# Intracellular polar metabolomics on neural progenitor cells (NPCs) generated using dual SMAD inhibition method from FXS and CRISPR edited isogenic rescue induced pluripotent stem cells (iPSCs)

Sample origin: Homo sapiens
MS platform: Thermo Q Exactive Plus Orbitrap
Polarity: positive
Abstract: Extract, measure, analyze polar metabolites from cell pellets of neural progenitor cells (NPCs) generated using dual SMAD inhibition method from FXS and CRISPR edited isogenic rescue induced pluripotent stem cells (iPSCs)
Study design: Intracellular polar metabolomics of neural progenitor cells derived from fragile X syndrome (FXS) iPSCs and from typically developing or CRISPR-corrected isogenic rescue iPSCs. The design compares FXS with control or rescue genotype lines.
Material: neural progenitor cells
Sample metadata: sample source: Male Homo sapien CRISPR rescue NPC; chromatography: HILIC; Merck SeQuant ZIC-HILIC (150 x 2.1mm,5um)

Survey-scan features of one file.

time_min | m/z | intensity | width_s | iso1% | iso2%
4.34 | 242.111 | 9.7e4 | 11 | - | -
4.34 | 168.149 | 7.6e4 | 39 | - | -
4.36 | 284.206 | 6.7e5 | 7 | - | -
4.36 | 139.018 | 6.3e5 | 6 | - | -
4.36 | 247.166 | 6.1e5 | 136 | - | -
4.36 | 123.040 | 5.4e5 | 13 | - | -
4.36 | 278.248 | 4.8e5 | 6 | - | -
4.36 | 758.569 | 4.1e5 | 6 | - | -
4.36 | 91.055 | 3.8e5 | 33 | - | -
4.36 | 732.553 | 3.3e5 | 6 | - | -
4.36 | 97.992 | 3.2e5 | 7 | - | -
4.36 | 212.118 | 3.1e5 | 123 | - | -
4.36 | 230.140 | 3.0e5 | 151 | - | -
4.36 | 279.093 | 2.8e5 | 7 | - | -
4.36 | 237.196 | 2.7e5 | 19 | - | -
4.36 | 101.071 | 2.6e5 | 122 | - | -
4.36 | 155.154 | 2.5e5 | 7 | - | -
4.36 | 416.249 | 2.4e5 | 6 | - | -
4.36 | 787.603 | 2.3e5 | 16 | - | -
4.36 | 428.275 | 2.1e5 | 9 | - | -
4.36 | 146.165 | 2.1e5 | 10 | - | -
4.36 | 194.092 | 1.9e5 | 110 | - | -
4.36 | 372.318 | 1.8e5 | 115 | - | -
4.36 | 134.081 | 1.8e5 | 175 | - | -
4.36 | 365.207 | 1.6e5 | 16 | - | -
4.36 | 223.117 | 1.5e5 | 36 | - | -
4.36 | 383.217 | 1.4e5 | 26 | - | -
4.36 | 193.133 | 1.4e5 | 108 | - | -
4.36 | 313.175 | 1.4e5 | 24 | - | -
4.36 | 161.096 | 1.4e5 | 46 | - | -
4.36 | 114.128 | 1.3e5 | 79 | - | -
4.36 | 196.133 | 1.3e5 | 19 | - | -
4.36 | 400.244 | 1.3e5 | 19 | - | -
4.36 | 240.143 | 1.3e5 | 54 | - | -
4.36 | 734.567 | 1.2e5 | 11 | - | -
4.36 | 200.237 | 1.2e5 | 119 | - | -
4.36 | 185.128 | 1.1e5 | 89 | - | -
4.36 | 171.138 | 1.1e5 | 29 | - | -
4.36 | 149.082 | 1.1e5 | 108 | - | -
4.36 | 85.040 | 1.1e5 | 7 | - | -
4.36 | 213.160 | 1.0e5 | 46 | - | -
4.36 | 177.113 | 8.7e4 | 31 | - | -
4.36 | 222.148 | 8.3e4 | 16 | - | -
4.36 | 285.181 | 8.0e4 | 11 | - | -
4.36 | 169.133 | 7.9e4 | 13 | - | -
4.39 | 167.081 | 2.8e5 | 126 | - | -
4.39 | 137.082 | 1.7e5 | 89 | - | -
4.39 | 238.107 | 1.6e5 | 17 | - | -
4.39 | 190.050 | 1.5e5 | 69 | - | -
4.39 | 247.057 | 1.4e5 | 103 | - | -
4.39 | 220.138 | 1.1e5 | 14 | - | -
4.39 | 245.149 | 9.7e4 | 50 | - | -
4.39 | 187.144 | 9.5e4 | 83 | - | -
4.39 | 258.108 | 8.9e4 | 16 | - | -
4.39 | 343.197 | 7.1e4 | 10 | - | -
4.39 | 177.138 | 6.1e4 | 16 | - | -
4.41 | 145.133 | 5.9e5 | 97 | - | -
4.41 | 264.081 | 2.7e5 | 23 | - | -
4.41 | 110.060 | 2.6e5 | 166 | - | -
4.41 | 111.055 | 2.5e5 | 175 | - | -
4.41 | 176.038 | 2.4e5 | 23 | - | -
4.41 | 185.100 | 2.1e5 | 20 | - | -
4.41 | 220.090 | 1.1e5 | 23 | - | -
4.41 | 220.221 | 1.1e5 | 9 | - | -
4.41 | 160.062 | 9.8e4 | 146 | - | -
4.41 | 223.165 | 7.5e4 | 40 | - | -
4.41 | 475.169 | 7.4e4 | 21 | - | -
4.41 | 205.097 | 5.6e4 | 22 | - | -
4.41 | 235.118 | 4.9e4 | 9 | - | -
4.43 | 220.135 | 2.2e5 | 17 | - | -
4.43 | 116.034 | 1.6e5 | 26 | - | -
4.43 | 483.192 | 1.4e5 | 13 | - | -
4.43 | 231.084 | 1.3e5 | 122 | - | -
4.43 | 160.043 | 7.4e4 | 43 | - | -
4.43 | 505.174 | 7.3e4 | 13 | - | -
4.43 | 323.095 | 6.9e4 | 14 | - | -
4.43 | 453.187 | 6.7e4 | 23 | - | -
4.43 | 386.238 | 6.4e4 | 6 | - | -
4.46 | 134.118 | 2.8e5 | 16 | - | -
4.46 | 174.112 | 1.9e5 | 29 | - | -
4.46 | 164.092 | 1.3e5 | 74 | - | -
4.46 | 298.095 | 1.2e5 | 24 | - | -
4.46 | 608.384 | 6.0e4 | 14 | - | -
4.48 | 221.115 | 4.9e5 | 19 | - | -
4.48 | 324.091 | 3.2e5 | 17 | - | -
4.48 | 461.210 | 3.2e5 | 13 | - | -
4.48 | 100.076 | 1.7e5 | 181 | - | -
4.48 | 98.023 | 1.4e5 | 23 | - | -
4.48 | 267.077 | 1.3e5 | 23 | - | -
4.48 | 188.092 | 1.2e5 | 169 | - | -
4.48 | 182.048 | 8.6e4 | 13 | - | -
4.48 | 147.055 | 7.2e4 | 14 | - | -
4.48 | 477.175 | 7.0e4 | 9 | - | -
4.51 | 137.059 | 2.5e5 | 89 | - | -
4.51 | 80.050 | 1.9e5 | 185 | - | -
4.51 | 320.077 | 1.4e5 | 17 | - | -
4.51 | 182.056 | 1.0e5 | 17 | - | -
4.51 | 243.097 | 8.3e4 | 21 | - | -
4.51 | 249.144 | 8.0e4 | 54 | - | -
4.51 | 213.093 | 5.9e4 | 16 | - | -
4.53 | 116.107 | 1.7e5 | 79 | - | -
4.53 | 223.125 | 1.5e5 | 19 | - | -
4.53 | 220.224 | 1.1e5 | 11 | - | -
4.53 | 217.118 | 6.6e4 | 7 | - | -
4.53 | 250.987 | 6.2e4 | 14 | - | -
4.55 | 143.154 | 3.6e5 | 24 | - | -
4.55 | 122.071 | 2.1e5 | 156 | - | -
4.55 | 227.085 | 1.9e5 | 23 | - | -
4.55 | 178.053 | 1.9e5 | 16 | - | -
4.55 | 246.127 | 1.7e5 | 29 | - | -
4.55 | 118.091 | 1.3e5 | 14 | - | -
4.55 | 142.086 | 1.1e5 | 69 | - | -
4.55 | 112.076 | 9.3e4 | 80 | - | -
4.55 | 260.072 | 9.1e4 | 17 | - | -
4.55 | 111.044 | 8.1e4 | 21 | - | -
4.55 | 210.112 | 7.9e4 | 11 | - | -
4.55 | 207.124 | 7.6e4 | 19 | - | -
4.55 | 257.113 | 6.7e4 | 13 | - | -
4.55 | 461.197 | 6.3e4 | 11 | - | -
4.58 | 220.109 | 5.8e5 | 26 | - | -
4.58 | 291.049 | 4.0e5 | 24 | - | -
4.58 | 138.055 | 1.5e5 | 29 | - | -
4.58 | 146.117 | 1.5e5 | 39 | - | -
4.58 | 220.142 | 1.5e5 | 16 | - | -
4.58 | 179.118 | 1.4e5 | 51 | - | -
4.58 | 220.149 | 1.4e5 | 20 | - | -
4.58 | 156.102 | 1.1e5 | 30 | - | -
4.58 | 179.093 | 9.0e4 | 9 | - | -
4.58 | 248.170 | 8.9e4 | 103 | - | -
4.58 | 122.096 | 6.3e4 | 9 | - | -
4.60 | 220.097 | 1.6e5 | 17 | - | -
4.60 | 163.098 | 1.4e5 | 133 | - | -
4.62 | 136.087 | 2.0e5 | 115 | - | -
4.62 | 159.028 | 1.7e5 | 23 | - | -
4.62 | 253.093 | 1.4e5 | 24 | - | -
4.62 | 138.043 | 9.5e4 | 26 | - | -
4.62 | 405.199 | 9.1e4 | 112 | - | -
4.62 | 156.077 | 6.5e4 | 10 | - | -
4.62 | 85.029 | 6.3e4 | 11 | - | -
4.62 | 143.040 | 6.1e4 | 9 | - | -
4.65 | 175.144 | 1.6e5 | 29 | - | -
4.65 | 189.113 | 1.2e5 | 112 | - | -
4.65 | 119.049 | 8.3e4 | 9 | - | -
4.65 | 128.090 | 8.3e4 | 24 | - | -
4.65 | 255.243 | 7.9e4 | 41 | - | -
4.65 | 136.048 | 7.6e4 | 13 | - | -
4.65 | 186.076 | 7.2e4 | 16 | - | -
4.65 | 170.092 | 5.2e4 | 14 | - | -
4.67 | 73.077 | 6.3e5 | 122 | - | -
4.67 | 98.072 | 5.9e5 | 139 | - | -
4.67 | 132.065 | 1.6e5 | 49 | - | -
4.67 | 215.102 | 1.4e5 | 63 | - | -
4.67 | 258.169 | 1.4e5 | 10 | - | -
4.67 | 152.022 | 1.3e5 | 17 | - | -
4.67 | 349.183 | 8.0e4 | 13 | - | -
4.67 | 283.122 | 7.2e4 | 9 | - | -
4.67 | 210.133 | 6.0e4 | 44 | - | -
4.70 | 166.072 | 2.7e5 | 23 | - | -
4.70 | 96.045 | 2.2e5 | 166 | - | -
4.70 | 158.096 | 1.8e5 | 182 | - | -
4.70 | 182.081 | 1.0e5 | 59 | - | -
4.70 | 176.029 | 6.8e4 | 13 | - | -
4.72 | 118.090 | 1.3e5 | 40 | - | -
4.72 | 326.145 | 1.2e5 | 19 | - | -
4.74 | 215.139 | 3.1e5 | 24 | - | -
4.74 | 204.123 | 2.7e5 | 33 | - | -
4.74 | 214.064 | 1.0e5 | 17 | - | -
4.74 | 175.001 | 9.7e4 | 19 | - | -
4.74 | 161.128 | 9.2e4 | 6 | - | -
4.74 | 105.074 | 8.4e4 | 61 | - | -
4.74 | 193.108 | 8.2e4 | 9 | - | -
4.74 | 89.071 | 6.6e4 | 17 | - | -
4.77 | 86.060 | 6.4e5 | 37 | - | -
4.77 | 180.138 | 5.7e5 | 49 | - | -
4.77 | 101.108 | 1.8e5 | 66 | - | -
4.77 | 118.082 | 1.3e5 | 16 | - | -
4.77 | 120.085 | 1.2e5 | 10 | - | -
4.77 | 196.097 | 8.3e4 | 23 | - | -
4.77 | 230.102 | 7.5e4 | 11 | - | -
4.77 | 421.172 | 7.3e4 | 16 | - | -
4.77 | 207.017 | 7.0e4 | 34 | - | -
4.77 | 130.050 | 6.2e4 | 13 | - | -
4.77 | 320.096 | 6.1e4 | 7 | - | -
4.79 | 387.271 | 4.7e5 | 16 | 22 | -
4.79 | 201.123 | 4.4e5 | 49 | - | -
4.79 | 298.114 | 1.9e5 | 13 | - | -
4.79 | 158.117 | 1.7e5 | 36 | - | -
4.79 | 255.155 | 1.5e5 | 20 | - | -
4.79 | 242.158 | 1.2e5 | 24 | - | -
4.79 | 192.102 | 1.2e5 | 14 | - | -
4.79 | 121.078 | 8.0e4 | 11 | - | -
4.79 | 192.069 | 7.3e4 | 9 | - | -
4.82 | 91.055 | 3.7e5 | 13 | - | -
4.82 | 146.081 | 3.5e5 | 183 | - | -
4.82 | 131.049 | 2.7e5 | 16 | - | -
4.82 | 158.129 | 2.5e5 | 90 | - | -
4.82 | 156.065 | 1.9e5 | 23 | - | -
4.82 | 129.066 | 1.5e5 | 103 | - | -
4.82 | 274.107 | 1.1e5 | 17 | - | -
4.82 | 244.063 | 1.1e5 | 13 | - | -
4.82 | 195.088 | 7.7e4 | 39 | - | -
4.82 | 161.071 | 7.6e4 | 6 | - | -
4.82 | 179.092 | 6.0e4 | 19 | - | -
4.84 | 144.081 | 4.3e5 | 14 | - | -
4.84 | 190.086 | 2.7e5 | 14 | - | -
4.84 | 222.116 | 1.2e5 | 37 | - | -
4.84 | 230.117 | 9.5e4 | 20 | - | -
4.84 | 175.108 | 8.9e4 | 36 | - | -
4.84 | 546.487 | 8.1e4 | 29 | - | -
4.86 | 210.050 | 3.8e5 | 16 | - | -
4.86 | 149.060 | 3.8e5 | 13 | - | -
4.86 | 114.055 | 2.6e5 | 54 | - | -
4.86 | 107.049 | 2.3e5 | 14 | - | -
4.86 | 105.070 | 1.8e5 | 20 | - | -
4.86 | 255.145 | 1.3e5 | 20 | - | -
4.86 | 168.149 | 1.1e5 | 57 | - | -
4.86 | 207.113 | 9.0e4 | 19 | - | -
4.86 | 170.096 | 8.1e4 | 54 | - | -
4.86 | 333.168 | 7.3e4 | 11 | - | -
4.86 | 121.065 | 6.9e4 | 24 | - | -
4.86 | 673.340 | 6.6e4 | 17 | - | -
4.86 | 564.358 | 6.2e4 | 21 | - | -
4.89 | 194.129 | 1.2e5 | 70 | - | -
4.89 | 108.045 | 8.6e4 | 39 | - | -
4.89 | 316.136 | 7.3e4 | 7 | - | -
4.91 | 294.154 | 3.3e5 | 19 | - | -
4.91 | 276.144 | 2.2e5 | 17 | - | -
4.91 | 405.199 | 7.3e4 | 10 | - | -
4.91 | 203.139 | 7.1e4 | 29 | - | -
4.91 | 175.097 | 7.0e4 | 26 | - | -
4.93 | 229.154 | 3.1e5 | 19 | - | -
4.93 | 91.055 | 3.1e5 | 20 | - | -
4.93 | 71.061 | 9.6e4 | 51 | - | -
4.93 | 316.189 | 8.8e4 | 17 | - | -
4.93 | 161.128 | 7.9e4 | 17 | - | -
4.93 | 263.106 | 7.3e4 | 9 | - | -
4.93 | 177.066 | 6.6e4 | 24 | - | -
4.93 | 178.086 | 6.6e4 | 14 | - | -
4.93 | 207.124 | 6.0e4 | 11 | - | -
4.96 | 122.096 | 1.1e5 | 41 | - | -
4.96 | 236.073 | 7.8e4 | 11 | - | -
4.96 | 75.056 | 6.0e4 | 21 | - | -
4.96 | 213.094 | 5.7e4 | 17 | - | -
4.98 | 172.152 | 2.6e5 | 195 | - | -
5.01 | 339.373 | 1.5e5 | 40 | - | -
5.01 | 130.106 | 9.5e4 | 29 | - | -
5.01 | 143.039 | 7.8e4 | 33 | - | -
5.01 | 175.086 | 6.3e4 | 27 | - | -
5.01 | 158.165 | 5.8e4 | 20 | - | -
5.03 | 137.071 | 2.4e5 | 126 | - | -
5.03 | 225.131 | 2.0e5 | 69 | - | -
5.03 | 118.083 | 1.1e5 | 13 | - | -
5.03 | 128.090 | 7.5e4 | 20 | - | -
5.03 | 302.170 | 7.4e4 | 23 | - | -
5.03 | 183.087 | 6.1e4 | 14 | - | -
5.03 | 297.154 | 5.9e4 | 11 | - | -
5.03 | 237.123 | 5.2e4 | 9 | - | -
5.03 | 136.067 | 5.2e4 | 14 | - | -
5.05 | 88.112 | 4.5e5 | 47 | - | -
5.05 | 83.061 | 4.5e5 | 176 | - | -
5.05 | 98.097 | 1.7e5 | 59 | - | -
5.05 | 253.121 | 1.6e5 | 16 | - | -
5.05 | 228.232 | 1.3e5 | 168 | - | -
5.05 | 206.040 | 6.3e4 | 13 | - | -
5.08 | 167.118 | 1.2e5 | 115 | - | -
5.08 | 132.149 | 9.6e4 | 36 | - | -
5.08 | 118.134 | 7.7e4 | 10 | - | -
5.08 | 349.183 | 7.6e4 | 13 | - | -
5.08 | 161.071 | 7.2e4 | 14 | - | -
5.08 | 247.106 | 7.2e4 | 30 | - | -
5.08 | 283.122 | 6.7e4 | 30 | - | -
5.08 | 163.112 | 5.7e4 | 20 | - | -
5.10 | 164.037 | 2.7e5 | 21 | - | -
5.10 | 128.954 | 1.5e5 | 21 | - | -
5.10 | 164.118 | 9.0e4 | 37 | - | -
5.10 | 329.181 | 7.0e4 | 26 | - | -
5.13 | 169.097 | 3.5e5 | 140 | - | -
5.13 | 332.192 | 2.4e5 | 17 | - | -
5.13 | 113.048 | 2.1e5 | 17 | - | -
5.13 | 231.134 | 1.7e5 | 95 | - | -
5.13 | 73.085 | 9.0e4 | 51 | - | -
5.13 | 239.248 | 7.6e4 | 41 | - | -
5.13 | 209.128 | 6.2e4 | 26 | - | -
5.13 | 248.077 | 5.7e4 | 21 | - | -
5.13 | 147.149 | 5.6e4 | 10 | - | -
5.13 | 150.128 | 4.7e4 | 10 | - | -
5.15 | 200.176 | 6.7e5 | 13 | 10 | -
5.15 | 141.066 | 2.1e5 | 136 | - | -
5.15 | 142.050 | 1.7e5 | 113 | - | -
5.15 | 118.082 | 1.4e5 | 27 | - | -
5.15 | 229.118 | 1.1e5 | 161 | - | -
5.15 | 117.139 | 1.0e5 | 19 | - | -
5.15 | 180.088 | 9.5e4 | 155 | - | -
5.15 | 120.066 | 8.7e4 | 16 | - | -
5.15 | 169.133 | 7.9e4 | 46 | - | -
5.15 | 206.102 | 7.2e4 | 13 | - | -
5.15 | 365.206 | 6.2e4 | 26 | - | -
5.17 | 89.108 | 2.2e5 | 51 | - | -
5.17 | 133.097 | 1.8e5 | 172 | - | -
5.17 | 156.113 | 1.6e5 | 80 | - | -
5.17 | 140.070 | 1.4e5 | 41 | - | -
5.17 | 149.128 | 1.0e5 | 140 | - | -
5.17 | 253.085 | 8.6e4 | 14 | - | -
5.20 | 150.077 | 3.3e5 | 53 | - | -
5.20 | 152.118 | 2.9e5 | 53 | - | -
5.20 | 84.081 | 2.6e5 | 57 | - | -
5.20 | 120.102 | 1.8e5 | 44 | - | -
5.20 | 146.027 | 1.7e5 | 17 | - | -
5.20 | 146.165 | 1.1e5 | 47 | - | -
5.20 | 120.091 | 1.1e5 | 76 | - | -
5.20 | 190.097 | 1.1e5 | 135 | - | -
5.20 | 546.487 | 8.1e4 | 11 | - | -
5.20 | 177.095 | 6.7e4 | 24 | - | -
5.20 | 160.901 | 6.7e4 | 29 | - | -
5.20 | 136.067 | 6.3e4 | 13 | - | -
5.20 | 153.077 | 5.4e4 | 17 | - | -
5.22 | 85.076 | 2.9e5 | 146 | - | -
5.22 | 193.064 | 1.4e5 | 23 | - | -
5.22 | 167.154 | 1.4e5 | 51 | - | -
5.22 | 119.049 | 5.9e4 | 7 | - | -
5.24 | 70.066 | 3.0e5 | 99 | - | -
5.24 | 139.086 | 2.7e5 | 149 | - | -
5.24 | 184.181 | 1.8e5 | 33 | - | -
5.24 | 176.066 | 1.7e5 | 10 | - | -
5.24 | 203.102 | 1.6e5 | 19 | - | -
5.24 | 139.106 | 1.3e5 | 64 | - | -
5.24 | 102.055 | 1.3e5 | 31 | - | -
5.24 | 132.107 | 9.3e4 | 9 | - | -
5.24 | 165.066 | 9.1e4 | 133 | - | -
5.24 | 193.108 | 5.9e4 | 19 | - | -
5.24 | 192.088 | 5.2e4 | 9 | - | -
5.27 | 213.123 | 3.7e5 | 40 | - | -
5.27 | 154.134 | 3.6e5 | 59 | - | -
5.27 | 143.081 | 3.0e5 | 166 | - | -
5.27 | 208.144 | 2.4e5 | 178 | - | -
5.27 | 262.164 | 2.1e5 | 20 | - | -
5.27 | 114.103 | 2.1e5 | 57 | - | -
5.27 | 128.118 | 2.0e5 | 64 | - | -
5.27 | 197.128 | 1.9e5 | 13 | - | -
5.27 | 182.165 | 1.7e5 | 36 | - | -
5.27 | 154.097 | 1.5e5 | 89 | - | -
5.27 | 198.123 | 1.4e5 | 44 | - | -
5.27 | 186.076 | 1.3e5 | 24 | - | -
5.27 | 182.084 | 1.1e5 | 109 | - | -
5.27 | 196.108 | 8.6e4 | 30 | - | -
5.27 | 96.064 | 7.7e4 | 33 | - | -
5.27 | 138.091 | 6.0e4 | 11 | - | -
5.27 | 259.190 | 4.7e4 | 9 | - | -
5.29 | 142.097 | 2.3e5 | 60 | - | -
5.29 | 140.082 | 2.2e5 | 113 | - | -
5.29 | 174.076 | 2.0e5 | 17 | - | -
5.29 | 138.066 | 1.9e5 | 176 | - | -
5.29 | 129.139 | 1.9e5 | 26 | - | -
5.29 | 152.056 | 1.9e5 | 9 | - | -
5.29 | 118.082 | 1.6e5 | 21 | - | -
5.29 | 162.102 | 1.6e5 | 34 | - | -
5.29 | 164.067 | 1.4e5 | 36 | - | -
5.29 | 178.133 | 1.4e5 | 73 | - | -
5.29 | 152.082 | 1.4e5 | 99 | - | -
5.29 | 177.102 | 1.1e5 | 77 | - | -
5.29 | 210.079 | 1.0e5 | 11 | - | -
5.29 | 118.123 | 1.0e5 | 56 | - | -
5.29 | 118.092 | 5.9e4 | 17 | - | -
5.32 | 194.084 | 6.6e5 | 24 | - | -
5.32 | 203.175 | 4.1e5 | 43 | - | -
5.32 | 96.081 | 3.3e5 | 40 | - | -
5.32 | 153.102 | 2.3e5 | 99 | - | -
5.32 | 187.108 | 2.1e5 | 99 | - | -
5.32 | 252.144 | 1.6e5 | 39 | - | -
5.32 | 284.196 | 1.2e5 | 17 | - | -
5.32 | 428.275 | 1.2e5 | 53 | - | -
5.32 | 131.082 | 9.7e4 | 31 | - | -
5.32 | 208.108 | 9.5e4 | 59 | - | -
5.32 | 126.091 | 9.3e4 | 23 | - | -
5.32 | 245.149 | 8.8e4 | 30 | - | -
5.32 | 221.092 | 8.7e4 | 26 | - | -
5.32 | 119.084 | 8.7e4 | 115 | - | -
5.32 | 134.117 | 6.7e4 | 14 | - | -
5.34 | 250.093 | 5.4e5 | 89 | - | -
5.34 | 283.069 | 3.6e5 | 10 | - | -
5.34 | 102.092 | 3.3e5 | 153 | - | -
5.34 | 110.071 | 3.0e5 | 167 | - | -
5.34 | 195.113 | 2.5e5 | 77 | - | -
5.34 | 151.086 | 2.1e5 | 95 | - | -
5.34 | 144.113 | 1.7e5 | 47 | - | -
5.34 | 91.054 | 1.7e5 | 9 | - | -
5.34 | 173.128 | 1.6e5 | 20 | - | -
5.34 | 118.091 | 1.5e5 | 36 | - | -
5.34 | 168.113 | 1.5e5 | 142 | - | -
5.34 | 212.139 | 1.5e5 | 13 | - | -
5.34 | 118.083 | 1.4e5 | 11 | - | -
5.34 | 159.076 | 1.3e5 | 82 | - | -
5.34 | 179.081 | 1.3e5 | 77 | - | -
5.34 | 223.165 | 1.2e5 | 44 | - | -
5.34 | 154.086 | 1.1e5 | 96 | - | -
5.34 | 193.154 | 1.1e5 | 47 | - | -
5.34 | 316.189 | 9.4e4 | 10 | - | -
5.34 | 144.138 | 9.1e4 | 61 | - | -
5.34 | 164.082 | 9.0e4 | 99 | - | -
5.34 | 176.118 | 8.9e4 | 31 | - | -
